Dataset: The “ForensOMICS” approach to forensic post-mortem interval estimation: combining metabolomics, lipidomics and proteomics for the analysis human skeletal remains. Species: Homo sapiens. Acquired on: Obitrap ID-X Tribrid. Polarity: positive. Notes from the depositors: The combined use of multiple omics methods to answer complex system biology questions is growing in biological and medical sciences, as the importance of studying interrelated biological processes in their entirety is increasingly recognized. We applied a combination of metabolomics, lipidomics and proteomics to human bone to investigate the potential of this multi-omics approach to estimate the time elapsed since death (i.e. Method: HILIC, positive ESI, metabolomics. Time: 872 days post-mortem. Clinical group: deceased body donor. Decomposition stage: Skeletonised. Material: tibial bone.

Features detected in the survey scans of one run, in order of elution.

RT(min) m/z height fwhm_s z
2.91 380.279 4.8e4 5 -
2.91 784.489 4.6e4 6 -
2.91 437.235 4.5e4 8 -
2.91 773.617 4.4e4 10 -
2.91 347.233 3.4e4 4 -
2.92 863.535 3.6e5 5 2
2.92 399.358 3.6e5 3 1
2.92 274.237 2.1e5 3 -
2.92 129.138 1.1e5 4 -
2.92 481.328 1.1e5 3 -
2.92 441.332 1.0e5 6 -
2.92 251.184 9.8e4 15 -
2.92 358.258 8.4e4 3 -
2.92 403.280 8.1e4 2 -
2.92 311.175 7.8e4 3 -
2.92 133.086 5.7e4 48 -
2.92 298.185 5.4e4 7 -
2.92 609.386 5.3e4 8 -
2.92 196.057 4.3e4 3 -
2.92 278.174 4.2e4 8 -
2.92 480.425 3.9e4 6 -
2.92 594.946 3.9e4 3 -
2.92 468.389 3.7e4 5 -
2.93 265.191 4.4e4 5 -
2.94 885.548 2.5e5 8 2
2.94 908.063 1.9e5 8 -
2.94 327.227 1.8e5 5 1
2.94 284.221 1.4e5 7 -
2.94 416.337 6.2e4 6 -
2.94 242.099 5.7e4 2 -
2.95 124.039 4.5e5 5 -
2.95 246.206 1.4e5 5 -
2.95 397.270 7.0e4 10 -
2.95 202.107 5.4e4 4 -
2.95 185.092 4.3e4 4 -
2.95 333.299 3.4e4 4 -
2.95 466.316 3.4e4 5 -
2.96 224.128 3.3e5 5 -
2.96 236.164 1.6e5 7 -
2.96 277.190 8.1e4 6 -
2.96 626.731 7.1e4 7 -
2.96 362.232 6.7e4 5 -
2.96 155.081 5.4e4 3 -
2.98 393.275 1.2e5 7 -
2.98 160.096 1.1e5 5 -
2.98 455.312 7.3e4 7 -
2.98 343.161 6.3e4 3 -
2.98 537.534 3.7e4 5 -
2.99 316.284 4.0e5 6 1
2.99 611.387 4.0e5 8 3
2.99 381.238 3.8e5 3 1
2.99 316.247 3.6e5 3 1
2.99 372.274 3.4e5 5 1
2.99 131.162 2.4e5 8 -
2.99 242.174 2.2e5 3 -
2.99 267.170 1.9e5 6 -
2.99 118.086 1.5e5 34 -
2.99 222.112 1.5e5 3 -
2.99 166.086 1.2e5 5 -
2.99 385.220 1.0e5 5 -
2.99 344.279 9.9e4 5 -
2.99 309.205 9.5e4 17 -
2.99 311.232 9.2e4 5 -
2.99 902.126 9.1e4 2 -
2.99 237.148 8.5e4 4 -
2.99 220.133 8.5e4 3 -
2.99 722.507 8.0e4 8 -
2.99 227.138 8.0e4 4 -
2.99 486.342 7.9e4 4 -
2.99 139.123 7.6e4 8 -
2.99 281.222 7.2e4 3 -
2.99 228.195 6.2e4 6 -
2.99 974.103 5.9e4 9 -
2.99 130.162 5.9e4 4 -
2.99 170.096 5.7e4 4 -
2.99 291.195 5.2e4 11 -
2.99 180.101 5.2e4 5 -
2.99 793.063 4.8e4 4 -
2.99 321.216 4.4e4 3 -
2.99 411.285 4.3e4 7 -
2.99 327.216 4.2e4 6 -
2.99 254.113 4.1e4 3 -
2.99 186.221 4.0e4 13 -
2.99 374.290 3.9e4 6 -
2.99 272.221 3.7e4 4 -
3.00 625.728 3.5e5 8 3
3.00 471.795 3.1e5 2 -
3.00 640.403 2.8e5 6 3
3.00 655.078 2.5e5 5 1
3.00 907.561 1.7e5 7 1
3.00 929.574 1.2e5 6 2
3.00 492.816 1.1e5 2 -
3.00 512.821 8.8e4 3 -
3.00 294.217 7.6e4 5 -
3.00 951.588 7.0e4 9 2
3.01 216.101 1.6e5 5 -
3.01 497.358 7.3e4 5 -
3.01 607.762 4.8e4 7 -
3.02 229.190 2.8e5 5 -
3.02 225.123 7.4e4 4 -
3.03 159.112 2.6e5 4 -
3.03 655.413 2.4e5 9 -
3.03 273.217 2.4e5 4 -
3.03 669.754 1.6e5 5 3
3.03 655.747 1.2e5 6 -
3.03 371.254 1.2e5 5 -
3.03 973.601 1.0e5 4 -
3.03 684.429 9.6e4 7 -
3.03 197.128 8.8e4 4 -
3.03 350.244 6.6e4 4 -
3.03 670.757 6.5e4 4 -
3.03 996.115 6.3e4 3 -
3.03 418.264 5.2e4 5 -
3.03 598.085 5.0e4 9 -
3.03 462.290 4.5e4 3 -
3.03 214.118 4.4e4 3 -
3.03 880.614 4.3e4 5 -
3.04 685.098 6.6e4 6 -
3.04 529.088 4.5e4 5 -
3.04 550.919 4.0e4 5 -
3.04 339.227 3.9e4 8 -
3.05 103.086 4.1e5 4 -
3.05 167.079 1.8e5 4 -
3.05 300.253 8.1e4 4 -
3.06 202.180 3.7e5 6 1
3.06 239.175 8.9e4 8 -
3.06 156.113 8.1e4 4 -
3.06 313.185 6.6e4 7 -
3.06 301.248 5.9e4 3 -
3.06 430.316 5.2e4 9 -
3.06 335.168 5.1e4 8 -
3.06 636.779 5.0e4 7 -
3.06 318.227 4.7e4 6 -
3.06 528.837 4.6e4 5 -
3.06 227.175 3.8e4 6 -
3.06 190.107 3.5e4 6 -
3.06 420.405 3.3e4 10 -
3.07 703.574 1.1e5 4 1
3.07 684.764 1.1e5 7 -
3.07 699.105 7.0e4 4 3
3.07 173.024 6.9e4 5 -
3.07 714.114 3.8e4 5 -
3.07 313.211 3.7e4 5 -
3.08 288.253 8.1e4 6 -
3.08 363.264 6.0e4 6 -
3.08 583.409 4.4e4 6 -
3.09 133.031 3.1e5 6 -
3.09 236.164 2.2e5 3 -
3.09 836.086 2.1e5 3 -
3.09 151.042 1.4e5 6 -
3.09 622.363 1.3e5 6 1
3.09 260.221 1.3e5 4 -
3.09 343.259 1.2e5 5 -
3.09 822.071 1.2e5 11 -
3.09 570.456 1.0e5 3 -
3.09 158.081 1.0e5 6 -
3.09 340.259 9.3e4 4 -
3.09 666.389 9.2e4 7 -
3.09 248.164 8.4e4 6 -
3.09 225.159 8.2e4 5 -
3.09 524.451 7.3e4 3 -
3.09 420.222 7.3e4 3 -
3.09 341.243 6.6e4 5 -
3.09 540.446 6.4e4 20 -
3.09 556.441 6.1e4 8 -
3.09 597.750 5.9e4 17 -
3.09 216.195 5.6e4 3 -
3.09 804.487 5.4e4 5 -
3.09 182.081 5.1e4 6 -
3.09 296.230 5.0e4 9 -
3.09 729.590 5.0e4 12 -
3.09 353.243 4.6e4 7 -
3.09 480.425 4.6e4 4 -
3.09 887.608 4.5e4 5 -
3.09 822.573 4.4e4 5 -
3.09 716.436 4.3e4 5 -
3.09 396.274 4.3e4 14 -
3.09 372.224 4.2e4 3 -
3.09 357.212 4.1e4 6 -
3.09 668.982 4.0e4 16 -
3.09 760.462 3.9e4 8 -
3.09 275.175 3.9e4 5 -
3.09 517.830 3.8e4 4 -
3.09 815.076 3.7e4 5 -
3.10 325.186 1.2e5 4 -
3.10 211.107 7.3e4 4 -
3.10 154.097 5.8e4 4 -
3.10 427.218 5.7e4 4 -
3.10 513.352 5.1e4 9 -
3.10 537.534 4.6e4 24 -
3.10 197.038 3.9e4 3 -
3.10 397.270 3.6e4 3 -
3.11 238.180 6.2e4 3 -
3.11 462.306 5.7e4 6 -
3.11 411.285 4.6e4 5 -
3.11 193.097 4.1e4 3 -
3.11 499.373 3.7e4 4 -
3.12 507.242 3.3e5 3 1
3.12 136.112 1.4e5 6 -
3.12 153.065 8.8e4 4 -
3.12 427.230 5.4e4 18 -
3.12 270.144 4.4e4 10 -
3.12 222.115 3.8e4 2 -
3.13 161.092 1.8e5 3 -
3.13 183.074 1.3e5 4 -
3.13 167.081 1.3e5 4 -
3.13 265.115 8.7e4 4 -
3.13 529.224 7.9e4 4 -
3.13 244.137 7.8e4 6 -
3.13 350.093 7.6e4 5 -
3.13 250.143 6.4e4 6 -
3.13 287.097 6.0e4 6 -
3.13 348.216 5.9e4 4 -
3.13 240.195 5.6e4 7 -
3.13 296.160 5.4e4 3 -
3.13 230.211 5.3e4 6 -
3.13 294.206 4.5e4 3 -
3.14 180.101 1.9e5 5 -
3.14 100.075 7.9e4 6 -
3.14 110.060 4.6e4 6 -
3.15 173.461 1.0e5 3 -
3.15 314.232 6.7e4 6 -
3.15 184.108 3.4e4 2 -
3.15 490.285 3.9e5 4 1
3.15 159.076 3.1e5 3 -
3.15 534.311 2.9e5 6 1
3.15 241.191 2.2e5 4 -
3.15 578.337 1.7e5 6 -
3.15 210.112 1.6e5 4 -
3.15 268.154 1.4e5 5 1
3.15 419.315 1.0e5 6 -
3.15 224.100 9.9e4 4 -
3.15 196.096 9.8e4 4 -
3.15 192.138 9.4e4 11 -
3.15 222.148 9.3e4 12 -
3.15 508.456 9.1e4 15 -
3.15 284.124 9.0e4 3 -
3.15 464.373 9.0e4 3 -
3.15 483.878 8.8e4 3 -
3.15 385.270 8.6e4 5 -
3.15 362.253 8.5e4 7 -
3.15 149.063 8.0e4 3 -
3.15 656.530 7.9e4 10 -
3.15 357.274 7.5e4 7 -
3.15 497.358 7.2e4 3 -
3.15 297.217 6.8e4 4 -
3.15 568.477 6.5e4 10 -
3.15 468.389 6.3e4 18 -
3.15 408.252 6.2e4 8 -
3.15 367.259 6.1e4 3 -
3.15 307.201 6.1e4 2 -
3.15 754.441 5.7e4 5 -
3.15 263.175 5.7e4 3 -
3.15 833.637 5.6e4 12 -
3.15 338.196 5.3e4 3 -
3.15 149.071 5.0e4 13 -
3.15 185.092 4.8e4 2 -
3.15 732.460 4.5e4 5 -
3.15 208.133 4.5e4 3 -
3.15 477.368 4.5e4 3 -
3.15 226.180 4.4e4 11 -
3.15 351.216 4.2e4 6 -
3.15 924.640 4.1e4 3 -
3.15 306.105 3.7e4 3 -
3.15 199.107 3.5e4 6 -
3.16 324.216 4.3e5 8 1
3.16 306.206 2.1e5 5 -
3.16 326.232 2.0e5 6 1
3.16 474.290 1.3e5 7 -
3.16 181.058 1.1e5 4 -
3.16 430.264 1.0e5 6 -
3.16 526.430 1.0e5 22 -
3.16 534.051 9.7e4 5 -
3.16 452.278 9.5e4 8 -
3.16 358.258 8.8e4 6 -
3.16 168.065 7.8e4 4 -
3.16 299.171 7.8e4 3 -
3.16 201.975 5.8e4 6 -
3.16 282.206 5.1e4 7 -
3.16 665.796 5.0e4 5 -
3.16 208.096 4.7e4 3 -
3.16 351.227 3.9e4 5 -
3.17 167.154 2.9e5 4 -
3.17 496.304 7.9e4 7 -
3.17 270.206 6.6e4 5 -
3.17 150.127 6.4e4 4 -
3.17 125.107 5.8e4 7 -
3.17 393.311 4.8e4 4 -
3.17 501.382 4.1e4 19 -
3.18 822.572 4.5e4 6 -
3.19 402.233 4.2e5 6 1
3.19 607.094 1.3e5 20 -
3.19 518.316 1.2e5 7 -
3.19 621.769 1.2e5 4 -
3.19 684.560 1.1e5 6 -
3.19 844.082 8.4e4 4 -
3.19 292.211 8.3e4 6 -
3.19 160.133 8.1e4 3 -
3.19 877.663 7.2e4 16 -
3.19 793.063 7.1e4 10 -
3.19 923.636 6.9e4 10 -
3.19 773.616 6.8e4 10 -
3.19 538.344 6.1e4 10 -
3.19 567.695 5.6e4 6 -
3.19 848.514 5.0e4 8 -
3.19 314.171 4.8e4 8 -
3.19 324.116 4.8e4 5 -
3.19 350.326 4.7e4 22 -
3.19 539.717 4.4e4 18 -
3.19 779.047 4.3e4 3 -
3.19 152.107 3.9e4 3 -
3.19 540.831 3.9e4 7 -
3.19 815.075 3.8e4 11 -
3.19 950.723 3.6e4 7 -
3.19 128.070 3.5e4 7 -
3.19 657.533 3.4e4 3 -
3.20 173.458 1.3e5 3 -
3.20 122.096 8.6e4 11 -
3.20 178.122 6.4e4 9 -
3.20 317.243 4.3e4 4 -
3.21 387.238 6.6e4 15 -
3.21 729.591 5.1e4 19 -
3.21 789.611 4.8e4 9 -
3.21 341.215 4.2e4 5 -
3.21 837.089 4.1e4 6 -
3.23 237.159 1.6e5 5 -
3.23 341.181 1.3e5 6 -
3.23 215.175 1.0e5 6 -
3.23 238.143 8.6e4 5 -
3.23 886.050 5.0e4 8 -
3.23 492.377 4.5e4 10 -
3.23 369.227 3.9e4 9 -
3.23 464.299 3.4e4 6 -
3.24 358.207 3.0e5 6 1
3.24 948.718 1.7e5 11 -
3.24 259.201 1.5e5 5 -
3.24 363.162 1.5e5 3 -
3.24 340.212 1.5e5 9 -
3.24 336.216 1.1e5 5 -
3.24 261.159 8.0e4 5 -
3.24 651.455 7.2e4 10 -
3.24 562.342 7.0e4 6 2
3.24 612.503 6.8e4 8 -
3.24 407.189 6.4e4 6 -
3.24 540.330 6.3e4 7 -
3.24 386.239 5.6e4 9 -
3.24 584.356 5.4e4 9 -
3.24 370.259 5.4e4 16 -
3.24 369.275 5.0e4 5 -
3.24 123.047 4.1e4 4 -
3.25 128.143 3.8e5 5 1
3.25 410.171 2.1e5 6 1
3.25 539.048 1.2e5 12 -
3.25 640.535 8.8e4 10 1
3.25 339.228 8.6e4 6 -
3.25 727.024 8.5e4 18 -
3.25 385.208 6.4e4 9 -
3.25 572.932 5.4e4 8 -
3.25 641.072 5.3e4 5 -
3.25 624.956 5.1e4 8 -
3.25 554.393 5.0e4 6 -
3.25 297.180 4.6e4 5 -
3.25 144.102 4.4e4 5 -
3.25 423.275 3.6e4 3 -
3.25 288.155 3.6e4 3 -
3.25 672.410 3.4e4 12 -
3.28 314.268 1.3e5 7 1
3.28 229.154 1.2e5 3 -
3.28 250.116 7.1e4 4 -
3.28 564.266 5.0e4 4 -
3.28 211.107 4.3e4 4 -
3.28 583.744 4.0e4 9 -
3.28 300.216 3.4e4 7 -
3.29 214.118 2.9e5 3 -
3.29 129.066 2.6e5 3 -
3.29 169.097 2.5e5 4 -
3.29 319.136 1.6e5 3 -
3.29 297.154 1.6e5 5 -
3.29 314.180 1.5e5 5 -
3.29 144.138 1.2e5 3 -
3.29 330.227 1.2e5 3 -
3.29 524.373 1.2e5 2 -
3.29 201.159 1.0e5 3 -
3.29 285.217 1.0e5 8 -
3.29 344.243 9.9e4 14 -
3.29 259.176 9.7e4 3 -
3.29 338.132 8.1e4 5 -
3.29 252.074 7.4e4 4 -
3.29 196.108 6.4e4 2 -
3.29 228.134 6.3e4 4 -
3.29 342.212 5.8e4 7 -
3.29 287.232 5.7e4 5 -
3.29 228.195 5.7e4 13 -
3.29 232.190 5.4e4 11 -
3.29 449.212 5.2e4 3 -
3.29 281.222 4.7e4 4 -
3.29 158.154 4.6e4 4 -
3.29 293.195 4.2e4 10 -
3.29 360.274 4.0e4 9 -
3.29 228.232 3.7e4 44 -
